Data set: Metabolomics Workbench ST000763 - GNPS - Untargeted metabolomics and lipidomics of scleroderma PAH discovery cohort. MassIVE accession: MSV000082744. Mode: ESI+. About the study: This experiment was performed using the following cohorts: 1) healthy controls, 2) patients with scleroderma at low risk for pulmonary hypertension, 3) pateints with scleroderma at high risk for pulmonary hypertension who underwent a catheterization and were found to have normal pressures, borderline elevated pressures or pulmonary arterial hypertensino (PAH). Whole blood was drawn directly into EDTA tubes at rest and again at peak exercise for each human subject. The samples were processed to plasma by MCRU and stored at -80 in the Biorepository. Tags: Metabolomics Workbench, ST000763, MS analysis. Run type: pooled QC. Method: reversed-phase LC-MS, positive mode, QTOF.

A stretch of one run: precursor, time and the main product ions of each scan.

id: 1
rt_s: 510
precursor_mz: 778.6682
778.662;100
743.621;49
473.326;16
221.048;9
461.278;3
761.625;3
193.019;2
713.567;2
237.036;2
670.606;2
725.592;2
637.557;2
184.072;2
760.649;2
387.290;2
654.620;2
761.662;2
725.646;2

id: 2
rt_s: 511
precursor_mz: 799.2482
799.248;100
184.073;15
760.568;9
59.062;8
670.593;6
782.571;6
654.604;4
185.075;3
768.619;3
780.546;2
759.573;2

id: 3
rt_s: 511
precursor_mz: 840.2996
840.301;100
781.622;52
780.625;28
780.596;26
657.641;21
184.072;18
782.564;17
656.618;17
100.115;15
838.663;14
780.546;10
657.610;8
782.603;4
146.976;3

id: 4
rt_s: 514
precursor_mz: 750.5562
750.555;100
651.645;79
633.636;37
650.648;13
88.113;9
632.632;8
310.314;4
645.639;3

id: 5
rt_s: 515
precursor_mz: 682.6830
682.682;100
619.624;83
637.636;35
264.269;14
59.063;12
265.274;10
601.609;7
618.614;6
665.452;5
282.278;4
624.622;3
665.610;3
647.563;3
609.422;3
636.622;3
283.281;3
609.397;3

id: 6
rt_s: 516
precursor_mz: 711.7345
711.727;100
624.628;35
648.626;31
620.623;22
88.113;18
638.634;16
666.643;11
264.270;9
630.611;7
606.615;6
579.515;5
74.101;5
619.623;4
265.265;4
652.652;4
606.584;4
620.581;3
618.645;3
75.099;2
59.063;2
455.326;2

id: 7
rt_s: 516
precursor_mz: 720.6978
720.698;100
579.534;18
619.618;10
59.063;7
644.633;5
369.351;5
703.698;2
184.073;2
662.656;2
633.635;2
621.625;2
605.543;1
264.275;1
703.555;1
661.555;1
601.599;1
618.605;1
317.206;1
296.294;1
619.651;1
404.327;1
703.586;1
685.673;1
88.112;1
621.643;1
100.110;1
185.076;1

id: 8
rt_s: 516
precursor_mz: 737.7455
620.623;100
737.741;58
638.634;32
619.621;32
264.270;13
265.272;12
637.635;10
602.616;9
618.618;8
102.127;7
59.062;4
266.275;3

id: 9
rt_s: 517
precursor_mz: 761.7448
644.631;100
184.073;41
662.643;32
761.753;23
264.269;11
185.076;9
626.626;8
744.552;5

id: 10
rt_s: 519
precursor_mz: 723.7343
723.733;100
618.615;38
88.113;27
624.631;20
636.630;14
370.354;11
369.352;8
264.269;5
606.617;3
600.610;3
250.251;3
588.607;2
608.580;1

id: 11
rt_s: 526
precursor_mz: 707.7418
707.736;100
608.634;54
620.634;26
88.113;24
590.618;14
644.635;10
662.637;7
672.599;6
690.724;6
630.534;5
268.301;5
602.620;5
578.518;4
59.062;4
262.252;4
524.476;3
690.593;2
608.600;2
630.552;2
337.266;2
184.073;2
626.627;2
340.364;2

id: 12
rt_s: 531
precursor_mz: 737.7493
737.748;100
632.634;81
88.114;44
650.645;30
264.269;17
614.623;7
638.649;3

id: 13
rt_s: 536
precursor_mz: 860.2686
860.272;100
563.465;4
547.476;3
843.704;2
589.483;2
615.508;2
184.074;2
561.448;2
800.438;2
615.490;2
601.523;1
759.581;1
575.497;1
761.595;1
777.534;1
565.485;1
800.534;1
839.695;1
795.551;1
782.558;1
759.555;1
758.577;1
825.682;1
737.473;1
817.617;1
806.580;1
804.565;1

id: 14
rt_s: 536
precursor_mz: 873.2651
873.266;100
786.601;5
59.063;5
184.072;3
575.490;1
838.679;1
837.681;1
870.468;1

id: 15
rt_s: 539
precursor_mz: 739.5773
739.583;100
652.659;46
88.113;20
634.651;19

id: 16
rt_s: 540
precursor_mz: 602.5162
602.522;100
88.114;34
585.552;3
88.076;2
537.257;1

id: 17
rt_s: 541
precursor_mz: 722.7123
722.712;100
575.504;11
59.063;10
449.365;10
425.362;9
623.653;7
607.563;3
646.646;2
451.380;2
423.344;2
463.380;2
437.365;1
561.483;1
646.672;1
477.397;1
704.712;1
664.668;1
704.683;1
522.530;1
505.427;1
589.512;1
479.405;1
579.543;1
605.643;1
465.392;1
622.651;1
184.074;1
720.387;1

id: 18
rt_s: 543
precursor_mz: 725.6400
725.633;100
59.063;9
666.494;5
652.665;3
542.493;3
542.478;2
335.120;2
708.633;1
665.451;1
102.131;1
610.575;1
74.094;1
707.623;1
370.342;1
451.367;1
427.365;1
413.261;1
365.265;1

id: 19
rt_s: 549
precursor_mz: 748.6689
525.478;100
524.475;79
547.472;52
680.617;47
475.374;36
503.406;36
451.379;27
523.475;24
502.400;22
474.363;19
649.665;16
731.629;14
682.625;12
59.063;11
184.073;11
453.396;10
491.411;10
589.523;9
88.113;9
477.400;9
561.493;8
449.371;7
713.641;7
549.496;7
161.131;7
501.389;6
489.406;6
575.497;6

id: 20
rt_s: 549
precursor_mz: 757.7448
757.744;100
100.113;63
697.589;8
83.087;4
337.242;3

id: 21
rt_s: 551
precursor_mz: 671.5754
369.352;100
671.583;97
636.598;13
303.245;9
367.342;6
161.131;4
215.177;3
137.132;3

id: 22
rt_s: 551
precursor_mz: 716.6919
716.693;100
59.064;29

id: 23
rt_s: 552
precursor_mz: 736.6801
439.379;100
463.380;98
575.505;88
437.363;56
519.441;24
491.411;23
465.392;22
549.486;21
547.472;21
603.537;20
521.456;9
493.430;6
701.580;6
637.671;5
263.238;5
467.410;3

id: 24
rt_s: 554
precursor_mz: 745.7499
88.114;100
88.077;59
184.071;24
604.532;6
687.569;5
489.400;5
679.633;4
663.547;4
658.619;4

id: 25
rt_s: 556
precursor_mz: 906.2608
906.259;100
429.089;19
355.070;13
341.018;5
281.052;4
221.084;4
503.108;2
889.234;1
295.103;1
415.036;1
207.032;1
266.999;1
651.143;1
577.126;1
147.065;1
400.984;1
369.121;1
489.056;1

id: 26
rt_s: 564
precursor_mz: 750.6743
750.663;100
549.487;25
477.393;8
88.113;7
451.379;5
479.407;4
493.426;3
521.456;3
453.394;3
505.427;2
563.498;2
577.520;2
575.504;1
491.410;1
603.535;1
561.486;1
591.537;1
535.470;1

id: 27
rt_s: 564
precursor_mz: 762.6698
184.073;100
495.440;51
577.520;51
489.395;38
551.500;25
575.503;25
549.486;24
463.374;20
369.354;18
465.393;18
603.530;17
680.615;15
491.404;12
517.425;12
545.456;12
523.466;11
100.114;11
185.076;8
547.472;6
521.466;5
467.407;5
519.443;5
493.425;5
233.191;5
760.150;5
702.622;5
313.277;5
573.483;5

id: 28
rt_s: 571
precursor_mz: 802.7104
579.525;100
578.521;68
601.517;41
529.414;35
528.411;30
503.403;28
502.398;21
577.519;20
505.426;12
784.753;12
184.072;10
522.528;8
527.408;8
501.394;7
507.441;6
161.132;6
573.492;6
545.455;4
785.655;4
520.502;3
162.137;3
559.475;3

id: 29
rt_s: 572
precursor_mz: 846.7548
846.748;100
100.113;14
759.569;6
829.803;2
844.053;1
74.098;1
788.616;1
184.074;1
535.472;1
758.568;1
537.491;1
829.665;1
566.417;1
83.086;1

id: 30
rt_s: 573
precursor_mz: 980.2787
980.278;100
429.089;13
503.109;11
355.071;9
281.052;8
341.018;4
221.084;3
415.037;2
963.252;2
295.103;2
207.031;1
963.727;1
369.122;1
147.065;1
266.999;1

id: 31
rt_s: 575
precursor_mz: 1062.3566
1062.358;100
822.663;5
100.113;4
897.684;2
913.547;2
1002.527;1
821.659;1
100.122;1

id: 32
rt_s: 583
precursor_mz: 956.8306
874.696;100
88.113;43
871.675;11
898.684;10
898.715;10
88.077;6
873.690;5

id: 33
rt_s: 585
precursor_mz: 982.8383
982.830;100
900.711;35
897.695;14
924.708;11
965.745;8
88.114;6
938.642;2
905.662;1
637.514;1
897.772;1
899.722;1

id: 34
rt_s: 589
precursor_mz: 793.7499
576.507;100
496.445;89
520.445;86
495.442;49
519.442;49
548.476;47
494.429;36
575.503;31
522.459;26
578.523;25
493.426;22
547.473;20
604.539;17
550.492;15
521.456;12
577.519;10
776.685;8
549.488;7
492.413;6
524.474;5
603.534;5
491.409;4
263.237;4

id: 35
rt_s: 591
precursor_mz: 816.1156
184.073;100
577.492;25
797.701;13
355.077;6
575.496;5
356.073;4

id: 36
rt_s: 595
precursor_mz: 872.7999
575.493;100
574.490;96
855.733;88
601.509;83
600.506;71
573.485;47
599.502;23
577.510;16
576.505;15
572.474;13
837.721;10
603.525;5
869.969;4
571.469;4
263.237;4
602.521;3
264.240;3

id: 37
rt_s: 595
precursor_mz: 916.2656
604.537;100
603.534;41
898.757;19
88.112;9
605.537;8
616.503;6
602.523;6
916.263;4
899.755;4
615.498;4
601.516;3

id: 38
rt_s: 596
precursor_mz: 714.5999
369.353;100
714.606;61
367.337;16
385.346;11

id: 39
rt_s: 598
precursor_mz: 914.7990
914.793;100
603.535;63
897.753;14
88.113;5
605.551;5
615.498;3
601.519;3
577.520;3
100.113;2

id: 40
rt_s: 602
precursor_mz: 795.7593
522.461;100
496.445;67
578.523;61
550.492;55
521.457;54
495.442;44
524.476;36
549.489;23
577.519;20
523.473;19
552.507;15
494.429;9
606.556;8
551.505;7
493.425;5
778.702;5

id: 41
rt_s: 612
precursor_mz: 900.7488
883.765;100
601.511;98
603.526;89
600.507;78
602.522;78
605.541;42
604.539;38
599.502;32
627.527;23
577.511;17
576.507;17
626.523;16
865.756;15
575.501;8
598.491;6
897.907;5
625.520;5
339.289;4
340.293;4
882.757;4
261.221;4
629.541;4
263.236;3
628.537;3
578.522;3

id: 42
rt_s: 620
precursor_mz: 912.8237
894.863;100
895.777;34
613.520;29
609.867;27
608.861;27
591.534;26
615.533;23
610.875;23
625.519;17
589.518;16
563.503;15
612.608;15
639.536;14
611.877;14
599.502;12
607.856;11
264.269;11
612.884;10
627.534;8
653.553;7
603.535;7
601.521;7
577.516;7
617.548;6
632.635;5
565.514;4
877.772;4
614.618;4

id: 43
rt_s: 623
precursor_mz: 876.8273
603.526;100
577.512;100
602.523;85
576.508;84
579.526;84
578.522;78
859.766;33
575.503;32
601.520;26
605.542;14
604.539;12
841.756;6
574.491;5
263.238;4
552.508;4
581.541;4
873.988;4
553.509;3
580.538;3
264.242;3

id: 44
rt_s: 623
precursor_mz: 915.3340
915.333;100
611.880;43
610.873;42
612.885;27
613.891;11
609.866;5
614.893;1

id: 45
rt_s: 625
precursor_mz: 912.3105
912.318;100
591.532;50
906.756;23
894.874;19
608.856;19
609.861;15
895.769;13
613.519;13
625.520;13
607.854;13
894.839;10
611.871;7
610.883;7
627.532;7
614.629;7
287.237;6
612.878;4
615.546;4
577.513;4
611.493;4
610.857;4
327.295;3
339.281;3
203.180;3
599.511;3
565.512;2
612.897;2
630.622;2

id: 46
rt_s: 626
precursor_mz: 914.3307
914.322;100
609.864;23
610.869;23
611.878;20
895.864;17
615.530;11
612.884;11
617.549;10
601.516;9
592.537;9
613.897;6
897.776;6
591.530;5
896.875;4
615.629;4
589.519;3
264.267;3
593.539;2
626.524;2
614.516;2
608.852;2
896.777;2
603.525;2
631.616;2
287.230;2
640.538;1
627.539;1
634.648;1

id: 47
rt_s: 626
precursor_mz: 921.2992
921.288;100
577.512;12
88.112;10
615.896;8
614.897;4
616.883;4
616.902;4
647.564;3
621.567;3
613.888;2
603.526;2
904.402;2
616.926;2
605.549;2
88.079;2
902.916;1
636.950;1
904.335;1
615.866;1
904.365;1
640.615;1
640.644;1
615.920;1
611.875;1
603.561;1
578.535;1

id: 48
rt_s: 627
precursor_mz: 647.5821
647.574;100
369.354;21
367.342;5
371.299;3
367.327;3
279.233;3
149.130;2
123.123;2
81.070;2
311.264;2
535.446;2
107.088;1
427.358;1
365.303;1
359.291;1
359.312;1
159.116;1
269.228;1
267.221;1
265.215;1
255.207;1
213.158;1
207.208;1
175.144;1
95.089;1
365.323;1
271.245;1
241.188;1

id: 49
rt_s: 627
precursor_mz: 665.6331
370.355;100
369.352;62
368.339;9
367.336;5

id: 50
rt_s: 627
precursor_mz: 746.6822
746.677;100
184.073;28
100.114;13
369.349;10
74.097;5
605.551;5
370.366;3
185.086;3
318.176;2
317.170;2
102.131;1

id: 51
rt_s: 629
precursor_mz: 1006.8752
1006.866;100
577.516;17
989.798;14
578.531;11
881.737;10
971.869;7
173.124;5
687.627;4
605.529;4
74.104;4
882.742;3
100.115;3
116.146;3
856.741;3
173.079;1
